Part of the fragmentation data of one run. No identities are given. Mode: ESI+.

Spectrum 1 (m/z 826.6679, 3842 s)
m/z: 183.9895 Int.: 1000
m/z: 504.4227 Int.: 31
m/z: 627.5809 Int.: 141
m/z: 684.7404 Int.: 73
m/z: 685.6960 Int.: 260
m/z: 725.6219 Int.: 31
m/z: 766.7318 Int.: 377
m/z: 767.6990 Int.: 496
m/z: 782.7155 Int.: 167
m/z: 783.6752 Int.: 295

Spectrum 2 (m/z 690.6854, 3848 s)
m/z: 184.0456 Int.: 298
m/z: 496.5555 Int.: 1000
m/z: 549.6204 Int.: 118
m/z: 565.3419 Int.: 761
m/z: 579.5284 Int.: 163
m/z: 630.6926 Int.: 159
m/z: 632.6487 Int.: 698
m/z: 655.8322 Int.: 96
m/z: 672.5609 Int.: 774
m/z: 673.6590 Int.: 262

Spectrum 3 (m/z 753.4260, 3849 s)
m/z: 277.2258 Int.: 13
m/z: 339.9837 Int.: 246
m/z: 361.3716 Int.: 380
m/z: 362.3494 Int.: 58
m/z: 379.3509 Int.: 1000
m/z: 380.3379 Int.: 139
m/z: 392.2928 Int.: 18
m/z: 393.2800 Int.: 13
m/z: 736.2222 Int.: 184
m/z: 737.3588 Int.: 27

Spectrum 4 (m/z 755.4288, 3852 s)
m/z: 207.2397 Int.: 33
m/z: 340.0915 Int.: 155
m/z: 341.0970 Int.: 58
m/z: 342.0309 Int.: 207
m/z: 379.3917 Int.: 1000
m/z: 381.4172 Int.: 636
m/z: 695.7938 Int.: 49
m/z: 696.5944 Int.: 34
m/z: 737.0900 Int.: 148
m/z: 738.4730 Int.: 300

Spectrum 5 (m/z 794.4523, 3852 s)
m/z: 120.9659 Int.: 70
m/z: 124.9996 Int.: 35
m/z: 146.9817 Int.: 171
m/z: 164.0081 Int.: 105
m/z: 184.0732 Int.: 1000
m/z: 185.0770 Int.: 32
m/z: 307.2994 Int.: 47
m/z: 589.5543 Int.: 42
m/z: 735.5292 Int.: 117
m/z: 751.5588 Int.: 89

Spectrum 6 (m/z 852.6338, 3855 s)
m/z: 95.0852 Int.: 17
m/z: 119.0854 Int.: 12
m/z: 124.9997 Int.: 31
m/z: 146.9818 Int.: 12
m/z: 184.0732 Int.: 1000
m/z: 185.0770 Int.: 19
m/z: 203.1795 Int.: 22
m/z: 330.2792 Int.: 14
m/z: 425.3990 Int.: 137
m/z: 711.6279 Int.: 154

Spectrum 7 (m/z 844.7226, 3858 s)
m/z: 183.9637 Int.: 781
m/z: 184.9312 Int.: 142
m/z: 659.6602 Int.: 377
m/z: 664.8551 Int.: 25
m/z: 682.7394 Int.: 1000
m/z: 759.5592 Int.: 43
m/z: 785.6064 Int.: 99
m/z: 801.6813 Int.: 30
m/z: 826.1700 Int.: 33
m/z: 826.8361 Int.: 127

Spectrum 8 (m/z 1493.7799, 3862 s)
m/z: 797.6266 Int.: 84
m/z: 871.6318 Int.: 94
m/z: 875.6411 Int.: 102
m/z: 877.5376 Int.: 248
m/z: 892.9849 Int.: 87
m/z: 895.4633 Int.: 1000
m/z: 901.6299 Int.: 109
m/z: 919.4069 Int.: 82
m/z: 1084.1212 Int.: 154
m/z: 1476.1228 Int.: 73

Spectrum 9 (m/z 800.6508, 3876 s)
m/z: 183.9859 Int.: 1000
m/z: 461.4150 Int.: 27
m/z: 504.3634 Int.: 35
m/z: 560.5054 Int.: 24
m/z: 659.6964 Int.: 208
m/z: 739.7783 Int.: 47
m/z: 740.6777 Int.: 511
m/z: 741.7139 Int.: 145
m/z: 757.6377 Int.: 25
m/z: 782.8574 Int.: 39

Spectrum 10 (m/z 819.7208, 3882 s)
m/z: 183.9971 Int.: 1000
m/z: 184.9870 Int.: 274
m/z: 185.9994 Int.: 102
m/z: 634.6889 Int.: 23
m/z: 759.8522 Int.: 28
m/z: 760.6268 Int.: 25
m/z: 800.9402 Int.: 11
m/z: 801.8277 Int.: 120

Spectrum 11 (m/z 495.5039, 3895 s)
m/z: 149.1603 Int.: 14
m/z: 210.2397 Int.: 13
m/z: 402.4743 Int.: 38
m/z: 403.4915 Int.: 26
m/z: 419.5131 Int.: 15
m/z: 420.4866 Int.: 181
m/z: 421.4905 Int.: 136
m/z: 439.4070 Int.: 255
m/z: 440.5244 Int.: 1000
m/z: 441.5270 Int.: 633

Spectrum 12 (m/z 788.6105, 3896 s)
m/z: 183.9736 Int.: 1000
m/z: 392.2750 Int.: 301
m/z: 393.3152 Int.: 357
m/z: 394.2997 Int.: 136
m/z: 396.3636 Int.: 121
m/z: 475.4147 Int.: 125
m/z: 603.5958 Int.: 123
m/z: 647.6971 Int.: 82
m/z: 769.7542 Int.: 103
m/z: 770.7578 Int.: 147

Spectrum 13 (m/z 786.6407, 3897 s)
m/z: 184.0288 Int.: 56
m/z: 364.3287 Int.: 144
m/z: 367.3867 Int.: 55
m/z: 392.3578 Int.: 1000
m/z: 395.4068 Int.: 364
m/z: 420.3881 Int.: 213
m/z: 423.4666 Int.: 75
m/z: 474.4500 Int.: 319
m/z: 645.7222 Int.: 47
m/z: 768.7189 Int.: 199

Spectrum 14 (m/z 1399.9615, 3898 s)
m/z: 824.4003 Int.: 395
m/z: 849.4324 Int.: 367
m/z: 850.5978 Int.: 397
m/z: 877.6403 Int.: 355
m/z: 878.5463 Int.: 530
m/z: 1045.1088 Int.: 388
m/z: 1339.4187 Int.: 347
m/z: 1352.7682 Int.: 425
m/z: 1381.2759 Int.: 1000
m/z: 1382.6233 Int.: 814

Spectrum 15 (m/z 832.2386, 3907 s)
m/z: 149.0448 Int.: 308
m/z: 184.0733 Int.: 316
m/z: 221.0843 Int.: 513
m/z: 281.0511 Int.: 525
m/z: 285.0097 Int.: 213
m/z: 299.0616 Int.: 324
m/z: 341.0176 Int.: 295
m/z: 355.0700 Int.: 1000
m/z: 359.0285 Int.: 182
m/z: 415.0367 Int.: 233

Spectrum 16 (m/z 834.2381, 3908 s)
m/z: 149.0448 Int.: 520
m/z: 184.0732 Int.: 417
m/z: 221.0841 Int.: 727
m/z: 225.0430 Int.: 278
m/z: 281.0509 Int.: 673
m/z: 299.0612 Int.: 375
m/z: 341.0176 Int.: 306
m/z: 355.0699 Int.: 1000
m/z: 356.0702 Int.: 466
m/z: 357.0672 Int.: 694

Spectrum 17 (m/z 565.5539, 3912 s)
m/z: 154.9873 Int.: 249
m/z: 169.0484 Int.: 319
m/z: 183.1945 Int.: 256
m/z: 239.1871 Int.: 235
m/z: 253.3064 Int.: 366
m/z: 281.2523 Int.: 229
m/z: 291.2660 Int.: 424
m/z: 297.2205 Int.: 393
m/z: 309.2389 Int.: 1000
m/z: 379.3596 Int.: 235

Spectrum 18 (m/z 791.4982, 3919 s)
m/z: 183.9668 Int.: 400
m/z: 417.4075 Int.: 196
m/z: 435.4193 Int.: 381
m/z: 605.7245 Int.: 146
m/z: 606.6216 Int.: 1000
m/z: 645.7238 Int.: 193
m/z: 649.7139 Int.: 314
m/z: 650.7255 Int.: 216
m/z: 667.6677 Int.: 244
m/z: 693.7217 Int.: 114

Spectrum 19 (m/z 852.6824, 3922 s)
m/z: 183.9993 Int.: 1000
m/z: 669.7589 Int.: 52
m/z: 672.8027 Int.: 551
m/z: 674.8871 Int.: 63
m/z: 690.8068 Int.: 216
m/z: 711.7156 Int.: 784
m/z: 791.7475 Int.: 43
m/z: 792.7326 Int.: 941
m/z: 793.7280 Int.: 813
m/z: 834.9496 Int.: 43

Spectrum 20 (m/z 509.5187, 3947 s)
m/z: 416.5006 Int.: 47
m/z: 417.4929 Int.: 12
m/z: 418.5157 Int.: 28
m/z: 433.4979 Int.: 24
m/z: 434.5065 Int.: 193
m/z: 435.5217 Int.: 35
m/z: 436.5224 Int.: 28
m/z: 453.8137 Int.: 217
m/z: 454.5324 Int.: 1000
m/z: 455.4472 Int.: 177

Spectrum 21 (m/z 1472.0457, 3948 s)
m/z: 575.6258 Int.: 122
m/z: 601.5660 Int.: 150
m/z: 851.5002 Int.: 117
m/z: 853.5114 Int.: 479
m/z: 869.4838 Int.: 133
m/z: 871.4917 Int.: 932
m/z: 879.5181 Int.: 611
m/z: 881.5851 Int.: 83
m/z: 897.5656 Int.: 1000
m/z: 899.6426 Int.: 166

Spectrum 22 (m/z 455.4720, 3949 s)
m/z: 95.0850 Int.: 528
m/z: 97.1007 Int.: 541
m/z: 103.0753 Int.: 1000
m/z: 104.0777 Int.: 387
m/z: 109.1011 Int.: 555
m/z: 121.1015 Int.: 513
m/z: 135.1168 Int.: 845
m/z: 137.9954 Int.: 401
m/z: 139.0475 Int.: 437
m/z: 266.8600 Int.: 405

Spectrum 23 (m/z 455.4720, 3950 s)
m/z: 286.2576 Int.: 753
m/z: 300.2740 Int.: 882
m/z: 314.3311 Int.: 838
m/z: 315.3056 Int.: 775
m/z: 328.3288 Int.: 1000
m/z: 329.3893 Int.: 781
m/z: 342.3524 Int.: 802
m/z: 357.4092 Int.: 928
m/z: 371.4126 Int.: 984
m/z: 435.4921 Int.: 989

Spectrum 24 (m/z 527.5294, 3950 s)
m/z: 119.0164 Int.: 288
m/z: 160.1805 Int.: 290
m/z: 268.3009 Int.: 324
m/z: 269.3025 Int.: 635
m/z: 269.9553 Int.: 253
m/z: 270.3058 Int.: 552
m/z: 282.1304 Int.: 262
m/z: 297.3333 Int.: 770
m/z: 298.3379 Int.: 720
m/z: 508.5705 Int.: 1000

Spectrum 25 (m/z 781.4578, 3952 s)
m/z: 249.2642 Int.: 15
m/z: 291.2510 Int.: 16
m/z: 340.0087 Int.: 208
m/z: 389.4554 Int.: 557
m/z: 407.4659 Int.: 1000
m/z: 656.8304 Int.: 20
m/z: 657.8693 Int.: 13
m/z: 762.9655 Int.: 18
m/z: 764.3372 Int.: 190

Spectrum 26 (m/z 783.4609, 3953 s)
m/z: 389.4428 Int.: 214
m/z: 390.4652 Int.: 209
m/z: 391.4436 Int.: 214
m/z: 407.4311 Int.: 566
m/z: 408.4865 Int.: 500
m/z: 409.4200 Int.: 361
m/z: 599.6332 Int.: 209
m/z: 723.5850 Int.: 1000
m/z: 724.5848 Int.: 521
m/z: 766.5056 Int.: 171

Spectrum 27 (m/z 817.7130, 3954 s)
m/z: 183.9793 Int.: 1000
m/z: 184.9367 Int.: 40
m/z: 671.7415 Int.: 12
m/z: 676.6866 Int.: 29
m/z: 693.6873 Int.: 15
m/z: 799.7719 Int.: 121

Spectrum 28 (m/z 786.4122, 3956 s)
m/z: 124.9993 Int.: 25
m/z: 184.0731 Int.: 1000
m/z: 313.2747 Int.: 25
m/z: 339.2893 Int.: 170
m/z: 367.3211 Int.: 52
m/z: 392.2924 Int.: 34
m/z: 395.3512 Int.: 326
m/z: 423.3836 Int.: 26
m/z: 448.3540 Int.: 25
m/z: 786.4140 Int.: 206

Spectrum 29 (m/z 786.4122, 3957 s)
m/z: 183.9752 Int.: 448
m/z: 339.3361 Int.: 147
m/z: 364.2578 Int.: 153
m/z: 392.3290 Int.: 1000
m/z: 395.3766 Int.: 357
m/z: 420.4573 Int.: 255
m/z: 448.4075 Int.: 804
m/z: 474.4223 Int.: 213
m/z: 768.1237 Int.: 169
m/z: 768.7473 Int.: 350

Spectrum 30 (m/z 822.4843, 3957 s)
m/z: 183.9976 Int.: 1000
m/z: 462.4888 Int.: 37
m/z: 639.6438 Int.: 39
m/z: 681.6750 Int.: 44
m/z: 698.8235 Int.: 37
m/z: 763.6297 Int.: 931
m/z: 779.7380 Int.: 219
m/z: 804.0435 Int.: 56
m/z: 804.8664 Int.: 108
m/z: 805.8295 Int.: 60

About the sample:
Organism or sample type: Homo sapiens
Instrument: LTQ Orbitrap Velos
Preparation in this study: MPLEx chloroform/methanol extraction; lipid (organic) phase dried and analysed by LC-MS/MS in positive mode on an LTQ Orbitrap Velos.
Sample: treatment: MERS-CoV delta35 mutant infection; time: 7 hours; material: Calu-3 2B4 cells; method: lipidomics, positive mode
Project: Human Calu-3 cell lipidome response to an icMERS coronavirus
